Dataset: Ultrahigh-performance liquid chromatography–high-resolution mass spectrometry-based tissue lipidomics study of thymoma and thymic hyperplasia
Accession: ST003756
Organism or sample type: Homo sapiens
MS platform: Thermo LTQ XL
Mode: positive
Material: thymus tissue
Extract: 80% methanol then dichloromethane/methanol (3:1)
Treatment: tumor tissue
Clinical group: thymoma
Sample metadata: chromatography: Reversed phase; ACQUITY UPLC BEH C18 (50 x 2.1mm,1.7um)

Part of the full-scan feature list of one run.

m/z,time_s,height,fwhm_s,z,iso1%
466.328,90,2.0e6,8,1,25
104.106,90,5.9e5,5,-,-
456.404,92,2.5e5,8,1,14
102.127,93,2.7e5,10,1,5
184.073,100,1.9e5,36,-,-
162.112,104,4.7e5,15,-,-
567.581,107,5.8e5,6,1,36
284.294,108,6.3e5,8,1,16
593.597,109,1.2e6,8,1,40
552.401,109,3.0e5,7,1,15
332.292,109,2.5e5,7,1,15
132.076,109,2.3e5,9,1,2
310.310,110,1.3e6,9,1,20
619.613,110,1.3e6,7,1,42
327.336,110,2.2e5,8,1,15
456.440,114,4.5e5,8,1,22
102.127,115,1.8e5,5,-,-
510.354,118,1.4e6,9,1,27
536.370,118,4.4e5,9,1,25
372.293,121,1.4e6,8,1,25
368.425,125,4.6e5,9,1,24
300.272,126,1.9e5,7,1,16
184.073,129,1.7e5,23,1,2
102.127,132,2.6e5,23,-,-
102.127,135,2.6e5,12,-,-
431.178,137,4.4e5,8,1,24
162.112,148,1.8e5,7,-,-
102.127,149,2.7e5,11,-,-
102.127,158,2.7e5,4,-,-
102.127,162,2.5e5,5,-,-
240.268,162,2.3e5,11,1,14
516.425,164,3.4e5,10,1,27
102.127,165,2.6e5,22,-,-
649.660,175,4.9e5,8,1,43
675.676,176,1.3e6,8,1,49
338.341,176,7.3e5,11,1,24
484.471,176,4.1e5,18,1,29
102.127,183,2.4e5,5,-,-
670.467,192,3.5e5,10,1,42
102.127,192,2.7e5,11,-,-
538.385,194,1.9e5,11,1,22
516.424,203,2.2e5,10,1,27
102.127,207,2.8e5,15,1,6
102.127,215,2.8e5,6,-,-
102.127,221,2.7e5,13,-,-
102.127,231,2.6e5,7,-,-
268.300,232,2.2e5,25,1,17
698.498,240,4.4e5,9,1,43
670.467,240,2.6e5,8,1,36
102.127,245,2.8e5,17,-,-
102.127,249,2.6e5,7,-,-
556.528,250,1.8e5,10,1,28
429.372,251,3.7e5,9,1,29
102.127,253,2.7e5,3,-,-
812.543,254,2.1e5,12,1,36
102.127,256,3.0e5,5,-,-
102.127,260,2.7e5,15,-,-
788.543,262,2.9e5,17,1,37
512.502,266,7.8e6,10,1,36
102.127,271,2.7e5,5,-,-
538.518,273,6.7e5,9,1,34
102.127,273,2.9e5,4,-,-
462.145,274,1.6e5,12,1,21
102.127,279,2.8e5,8,-,-
698.498,281,3.8e5,9,1,41
102.127,281,2.9e5,10,-,-
670.467,282,2.0e5,8,1,37
778.538,287,4.2e5,10,1,42
544.456,288,8.0e5,9,1,33
516.424,288,3.1e5,9,1,25
838.559,288,2.1e5,16,1,35
854.570,290,1.6e6,9,1,55
102.127,295,2.3e5,7,-,-
548.517,295,1.8e5,7,1,31
675.543,298,1.6e6,11,1,42
804.554,300,1.2e6,15,1,51
678.506,301,4.1e5,9,1,38
701.559,308,2.0e6,11,1,44
728.522,308,3.2e5,10,1,35
754.538,310,2.6e6,10,1,47
814.559,310,2.7e5,13,1,37
830.570,312,6.2e6,12,1,53
704.522,316,1.3e6,15,1,41
900.558,320,3.0e5,6,1,36
804.552,320,2.9e5,9,1,42
698.498,320,1.6e5,7,1,31
790.559,322,1.2e6,6,1,39
780.554,323,9.0e6,15,1,49
730.539,327,7.5e6,17,1,45
856.585,328,1.4e6,18,1,52
788.522,330,4.2e5,10,1,35
806.570,333,3.0e7,11,1,51
177.033,334,1.6e5,20,-,-
832.584,335,2.7e6,9,1,47
806.532,335,1.7e5,10,1,50
369.350,335,1.6e5,14,1,22
237.091,336,2.8e5,17,-,-
756.554,339,1.4e7,17,1,48
146.165,339,1.8e5,19,1,4
102.127,341,2.1e5,4,-,-
